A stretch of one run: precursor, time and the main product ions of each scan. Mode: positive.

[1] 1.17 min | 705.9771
[
354.7736; 6
400.8209; 6
427.7534; 5
485.3538; 5
511.8771; 5
542.8832; 5
599.9465; 5
613.8591; 6
617.9594; 4
642.8783; 4
644.0122; 100
645.0037; 13
658.7593; 4
685.9966; 8
690.0143; 5
705.9804; 36
]

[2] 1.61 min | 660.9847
[
212.9199; 100
313.8615; 62
335.9967; 49
350.7539; 76
376.0651; 51
428.2301; 49
459.6978; 46
509.6966; 57
562.7643; 46
572.4837; 89
602.1721; 65
618.7380; 57
]

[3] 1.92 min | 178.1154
[
119.0471; 100
120.8888; 22
158.9626; 23
]

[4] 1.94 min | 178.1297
[
91.0513; 46
119.0486; 100
131.0018; 12
143.9983; 22
150.0094; 17
151.0169; 19
]

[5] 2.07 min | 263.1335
[
93.0730; 6
104.9070; 6
120.0552; 5
140.9186; 5
189.0657; 4
244.9824; 7
259.0152; 4
261.1292; 100
263.1328; 47
]

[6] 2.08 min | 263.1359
[
119.0865; 2
172.1163; 4
176.9592; 3
181.1533; 5
191.0787; 3
203.0651; 2
261.0771; 3
261.1311; 100
263.1337; 26
]

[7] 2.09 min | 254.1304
[
77.0572; 3
89.0575; 59
90.0596; 2
101.0601; 3
103.0383; 33
103.0755; 5
107.0744; 6
119.0701; 4
121.0842; 29
130.0654; 5
131.0696; 17
132.0751; 4
133.0856; 39
134.0789; 3
148.0669; 5
151.0916; 3
163.0985; 7
177.1106; 7
191.0936; 9
195.1192; 11
198.1574; 3
207.1226; 25
209.1339; 3
235.1171; 6
236.1206; 5
237.0996; 4
239.1072; 4
239.1476; 100
]

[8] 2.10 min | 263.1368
[
233.9221; 6
234.1071; 5
235.0477; 4
240.9314; 4
245.0471; 5
258.0265; 4
261.1303; 100
263.1353; 28
]

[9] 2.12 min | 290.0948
[
121.1052; 54
144.1042; 37
151.0268; 40
154.0826; 47
181.0605; 44
201.8654; 25
203.0755; 24
231.0831; 46
239.1134; 34
275.2559; 46
290.0976; 100
]

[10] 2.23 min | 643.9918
[
97.0703; 42
181.0920; 25
271.0316; 48
275.0760; 18
279.0294; 28
349.0033; 31
352.8414; 25
368.8897; 35
374.8361; 18
407.2108; 25
410.7976; 25
421.5174; 37
445.7521; 33
493.0125; 20
503.9575; 20
528.7505; 37
554.1753; 27
569.9341; 27
590.8452; 28
602.0263; 18
602.1137; 33
615.9032; 18
618.9980; 23
622.0268; 28
640.6353; 39
641.0144; 100
]

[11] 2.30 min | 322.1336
[
128.0696; 5
160.9964; 5
171.1307; 5
172.9857; 3
200.9039; 4
225.0711; 3
241.8987; 3
251.0778; 4
253.0919; 4
253.9867; 3
261.0179; 6
261.1323; 4
270.0017; 5
278.0385; 3
283.0328; 6
299.0574; 4
303.1412; 7
304.1398; 7
320.0840; 5
320.1374; 100
322.1377; 11
]

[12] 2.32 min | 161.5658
[
116.9671; 23
118.9891; 15
126.0452; 22
135.0497; 18
138.9898; 11
139.0223; 31
139.0511; 100
148.0536; 17
]

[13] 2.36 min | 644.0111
[
176.8835; 4
274.8964; 7
380.1198; 8
382.9009; 5
385.1224; 7
423.7588; 4
425.9356; 7
439.9246; 5
460.7709; 5
489.0880; 6
492.9893; 5
502.8734; 6
513.1300; 4
543.7434; 5
600.1188; 8
602.0261; 10
603.0253; 5
603.5317; 6
623.0406; 7
626.0392; 7
638.9720; 5
642.1376; 4
644.0081; 100
]

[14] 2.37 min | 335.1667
[
91.0467; 8
126.0501; 9
163.0559; 8
194.0033; 7
199.0165; 9
235.0810; 7
275.1134; 8
292.0156; 8
303.1343; 17
304.1449; 7
307.1109; 8
313.9725; 7
315.1295; 9
317.1194; 8
327.0453; 12
332.0555; 5
333.1115; 100
333.1655; 10
335.1701; 27
]

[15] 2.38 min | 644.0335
[
211.1576; 82
257.0546; 61
349.0608; 52
353.8318; 94
390.8040; 79
400.2542; 73
422.8160; 79
432.0537; 61
444.9608; 58
452.2783; 64
474.0332; 67
476.1295; 67
489.0165; 58
503.7162; 73
509.1173; 73
511.2591; 55
514.0975; 70
518.7561; 70
535.4827; 100
562.0002; 52
564.9512; 58
580.9036; 67
581.9316; 79
605.1731; 52
641.0090; 85
]

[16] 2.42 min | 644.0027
[
175.0134; 7
233.9415; 9
237.9866; 7
292.8318; 8
376.3843; 15
379.1158; 8
416.9477; 7
444.0968; 10
448.8231; 6
456.3506; 11
456.9845; 6
465.0892; 10
484.8820; 6
559.0668; 9
573.2635; 6
601.9841; 8
602.0480; 12
605.9666; 7
637.9082; 8
638.9075; 6
644.0106; 100
]

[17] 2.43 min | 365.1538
[
117.0879; 5
171.1329; 3
185.9822; 4
208.9006; 4
261.0742; 3
263.0955; 3
281.1108; 4
305.1570; 3
306.8313; 3
323.8741; 3
337.9575; 3
340.2316; 5
341.8829; 3
342.1290; 4
345.0033; 5
347.1186; 3
359.8884; 6
361.6625; 4
363.1611; 100
365.1570; 39
]

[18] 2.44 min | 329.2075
[
87.0442; 4
89.0589; 79
90.0655; 3
99.9916; 3
107.0701; 4
131.0684; 2
133.0854; 100
133.1383; 2
134.0848; 7
177.1108; 35
178.1210; 3
214.1393; 2
221.1427; 7
223.1536; 2
227.8889; 3
239.1504; 10
283.1398; 2
283.1755; 15
284.1766; 3
299.1226; 2
327.1993; 83
329.2104; 3
]

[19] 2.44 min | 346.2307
[
89.0591; 51
90.0627; 4
133.0851; 42
134.0902; 5
177.1131; 16
178.1125; 2
221.1359; 5
239.1488; 6
283.1711; 5
327.2003; 100
328.2032; 25
329.2070; 5
344.2242; 6
]

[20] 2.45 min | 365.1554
[
188.0675; 2
190.9848; 3
193.0646; 3
251.0793; 2
276.1217; 2
306.1714; 2
313.0119; 2
326.9666; 2
363.1606; 100
365.1548; 68
]

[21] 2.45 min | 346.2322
[
89.0594; 34
90.0630; 5
133.0854; 43
134.0900; 4
177.1109; 17
178.1140; 3
221.1397; 4
239.1450; 3
283.1760; 3
327.2006; 100
328.2039; 28
329.2074; 4
344.2287; 7
]

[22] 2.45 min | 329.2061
[
89.0593; 70
90.0621; 6
107.0659; 2
133.0854; 89
134.0864; 5
177.1110; 39
178.1127; 5
195.1240; 2
221.1360; 6
239.1474; 10
265.1627; 4
283.1712; 6
309.1912; 3
327.2003; 100
329.2032; 3
]

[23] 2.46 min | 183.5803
[
84.9608; 19
97.9676; 73
113.9704; 26
126.0434; 22
141.9579; 18
145.0200; 21
159.9726; 47
160.9087; 21
160.9682; 17
161.0655; 100
161.9695; 18
162.0615; 21
163.0257; 28
177.0351; 17
177.9761; 17
]

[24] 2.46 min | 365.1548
[
305.1567; 7
363.1616; 100
]

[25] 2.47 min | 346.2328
[
89.0593; 37
133.0851; 40
134.0888; 4
177.1117; 19
178.1127; 4
221.1381; 6
239.1490; 2
283.1733; 4
327.2005; 100
328.2033; 31
329.2052; 4
344.2278; 6
]

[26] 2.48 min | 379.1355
[
103.0726; 7
137.0089; 9
146.9787; 6
159.0289; 5
167.0168; 5
221.0688; 12
227.1932; 4
251.0820; 6
252.0932; 7
261.1306; 6
265.1048; 7
274.1023; 5
277.0963; 5
301.1647; 6
313.2026; 9
314.8500; 4
319.0351; 5
319.1401; 23
321.0226; 5
321.1210; 5
334.0417; 9
337.0132; 9
354.8731; 7
361.0692; 6
377.0408; 6
377.0739; 5
377.1426; 100
379.1320; 77
]

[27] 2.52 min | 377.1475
[
81.0685; 41
167.9369; 26
183.0061; 30
217.1029; 41
227.1995; 57
228.8461; 27
231.0962; 33
257.1110; 26
257.9479; 34
267.0884; 30
280.9017; 34
286.1817; 37
287.9671; 36
311.0530; 26
319.1327; 100
343.0626; 27
358.9639; 37
359.1339; 31
359.1777; 40
375.2702; 61
]

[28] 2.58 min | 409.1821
[
263.0796; 3
319.1461; 2
349.1786; 7
359.2585; 2
407.1890; 100
409.1838; 81
]

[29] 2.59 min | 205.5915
[
81.0690; 9
126.0409; 17
139.0483; 28
147.0822; 11
159.0816; 13
161.0652; 46
181.0151; 13
183.0282; 25
183.0777; 100
189.0422; 16
]

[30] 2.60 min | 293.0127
[
87.0421; 76
139.0872; 100
171.1380; 70
195.9943; 100
222.9177; 73
230.9199; 46
247.0874; 54
271.0328; 57
272.0455; 78
291.1793; 81
]

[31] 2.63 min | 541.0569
[
108.0433; 5
156.0117; 49
157.0085; 2
271.0309; 100
272.0330; 10
273.0258; 9
]

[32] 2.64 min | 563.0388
[
271.0306; 5
291.1503; 3
292.9713; 3
293.0123; 100
293.0990; 3
294.0134; 16
295.0076; 11
295.1072; 2
304.9905; 3
311.0294; 13
319.0013; 3
326.9945; 2
407.2083; 4
442.0159; 2
447.2032; 2
458.0653; 2
481.2567; 2
505.0802; 2
548.2738; 3
]

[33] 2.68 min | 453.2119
[
139.0151; 5
150.0859; 3
178.9665; 4
182.0210; 3
200.9088; 4
224.9627; 3
227.0571; 3
250.0063; 2
265.0036; 2
272.8960; 3
281.0564; 4
305.1527; 3
334.8702; 4
353.1235; 3
371.9497; 3
372.9016; 4
390.8852; 2
407.1856; 5
415.1930; 4
415.8614; 3
416.1025; 2
429.5190; 3
433.2123; 5
440.0581; 3
440.2942; 3
447.1077; 3
451.2145; 54
453.2115; 100
]

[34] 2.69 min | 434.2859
[
89.0594; 28
133.0853; 33
134.0875; 3
177.1112; 19
221.1368; 7
265.1638; 2
327.1987; 3
371.2279; 3
415.2534; 100
416.2569; 24
417.2618; 3
432.2805; 34
]

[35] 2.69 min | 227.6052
[
79.0536; 30
116.9982; 16
138.0471; 22
138.9646; 17
139.0506; 22
156.9722; 16
159.0318; 12
161.0667; 21
163.0274; 58
174.0701; 17
177.0431; 15
180.1113; 18
181.0374; 59
183.0734; 61
186.9474; 11
186.9657; 18
189.0430; 39
204.9645; 18
205.0872; 100
207.0550; 22
212.0973; 11
224.9467; 11
]

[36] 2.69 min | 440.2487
[
437.2355; 81
438.2389; 100
440.2422; 2
]

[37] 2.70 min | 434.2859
[
89.0593; 30
133.0853; 37
134.0870; 2
177.1117; 21
221.1376; 6
265.1631; 3
327.2017; 3
371.2271; 4
415.2533; 100
416.2577; 22
417.2587; 5
432.2794; 33
]

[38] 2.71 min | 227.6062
[
127.0007; 12
139.0505; 16
145.0140; 9
148.0523; 15
153.9663; 13
161.0639; 63
163.0291; 50
163.9382; 19
164.0306; 12
179.0196; 22
179.0757; 13
181.0401; 27
183.0769; 34
186.9602; 11
187.0334; 11
189.0427; 13
205.0889; 100
206.0877; 22
207.0531; 46
207.1372; 10
208.0926; 25
221.0687; 11
225.0627; 14
]

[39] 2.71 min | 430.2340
[
89.0593; 26
103.0388; 2
133.0853; 34
177.1120; 17
221.1382; 4
265.1622; 2
327.2012; 4
371.2284; 2
415.2535; 100
416.2554; 8
]

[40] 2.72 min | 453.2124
[
393.2081; 10
451.2142; 100
453.2131; 16
]

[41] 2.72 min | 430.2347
[
87.0439; 3
89.0589; 28
103.0395; 4
131.0706; 2
133.0853; 34
177.1103; 19
191.0938; 2
221.1395; 6
265.1624; 3
327.2055; 3
371.2256; 5
415.2538; 100
416.2592; 9
]

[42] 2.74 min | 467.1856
[
107.0844; 5
121.0227; 6
179.0041; 4
192.8882; 4
198.0562; 4
207.0592; 8
233.0741; 4
234.9743; 4
245.1269; 8
275.7975; 8
278.0937; 6
296.9512; 3
304.9735; 5
326.9636; 6
346.2422; 6
365.1464; 4
399.1793; 4
407.1935; 14
420.1702; 3
442.4429; 7
444.0396; 4
461.0034; 3
465.1286; 5
465.1934; 100
467.1838; 48
]

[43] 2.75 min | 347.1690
[
103.9150; 6
115.9602; 8
121.0586; 6
136.9184; 6
145.1012; 6
165.0073; 10
166.9812; 8
209.0037; 7
214.0686; 7
217.0536; 5
228.9351; 6
231.0652; 5
233.0758; 9
257.0291; 8
271.0461; 8
285.0421; 9
288.9963; 6
310.8016; 8
324.0189; 9
328.1154; 5
345.1443; 13
345.1824; 8
347.1676; 100
]

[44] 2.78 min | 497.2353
[
138.9089; 4
184.9789; 4
195.1229; 6
199.1030; 4
204.1338; 3
207.9452; 4
237.1429; 4
261.0662; 6
269.0102; 6
282.8596; 4
299.0737; 10
311.1194; 5
318.1775; 5
347.1599; 6
381.8025; 5
384.8371; 4
388.7966; 4
393.0291; 6
409.2853; 6
428.7934; 4
451.0288; 5
454.9129; 4
475.6808; 5
479.2468; 6
495.1588; 4
495.1912; 4
495.2385; 100
497.2359; 90
]

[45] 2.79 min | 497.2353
[
173.0125; 1
290.0760; 2
295.0959; 1
305.1572; 2
305.3109; 2
306.8414; 1
331.1776; 1
352.9546; 2
355.1868; 2
363.1342; 1
390.9754; 3
391.0121; 2
393.2164; 2
394.2166; 1
405.2755; 2
419.1466; 3
419.2264; 1
420.8685; 2
430.8188; 2
473.1192; 1
475.4837; 2
479.2149; 1
482.1284; 1
494.5503; 2
495.1438; 1
495.2386; 54
495.5483; 1
497.2350; 100
]

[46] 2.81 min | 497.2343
[
437.2370; 6
438.2301; 2
495.2418; 100
497.2389; 38
]

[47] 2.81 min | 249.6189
[
95.0849; 14
124.9885; 30
126.0423; 70
131.0281; 15
132.9607; 26
139.0528; 20
145.0145; 27
161.0648; 26
163.0267; 74
168.9957; 18
177.0069; 28
181.0384; 54
183.0798; 100
189.0394; 17
201.2221; 14
205.0905; 87
207.0539; 76
213.9321; 14
227.1035; 70
231.0516; 39
233.0686; 38
]

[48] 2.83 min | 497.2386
[
437.2388; 10
495.1786; 2
495.2411; 100
497.2391; 10
]

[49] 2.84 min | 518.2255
[
193.0609; 10
224.8871; 10
259.1235; 11
268.1000; 9
287.1506; 18
321.1595; 11
334.1603; 9
336.1703; 16
352.0580; 17
355.0933; 13
363.9757; 11
372.8261; 9
388.9958; 12
389.1252; 12
400.8727; 16
400.9771; 11
401.1291; 13
413.1826; 12
415.1940; 12
418.2233; 14
438.1416; 11
459.2960; 11
473.2756; 17
491.3033; 13
498.2297; 12
516.2259; 14
518.2213; 100
]

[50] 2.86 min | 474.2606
[
89.0586; 29
103.0288; 6
103.0739; 6
133.0853; 47
140.0646; 7
153.0207; 7
159.1011; 8
163.1004; 8
177.1063; 19
213.0630; 5
218.0836; 8
219.1226; 6
221.1335; 11
223.0594; 9
283.1886; 8
297.1373; 6
309.1934; 5
355.1153; 5
386.2068; 5
403.3907; 5
411.2248; 7
415.1100; 7
428.9950; 5
446.1101; 6
459.2371; 7
459.2809; 100
459.7999; 4
460.2873; 6
]

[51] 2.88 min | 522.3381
[
87.0432; 3
89.0594; 36
131.0709; 3
133.0856; 38
134.0882; 2
177.1113; 21
221.1382; 8
265.1643; 4
309.1926; 3
459.2842; 3
503.3057; 100
504.3091; 24
505.3138; 6
520.3332; 96
522.3382; 4
]

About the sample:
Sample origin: Homo sapiens
Acquired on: maXis
Study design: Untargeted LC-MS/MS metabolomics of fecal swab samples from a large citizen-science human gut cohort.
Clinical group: unhealthy (not otherwise specified)
Extract: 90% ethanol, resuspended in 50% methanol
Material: feces
Data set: AmericanGut3K dataset
Tags: Fecal
Accession: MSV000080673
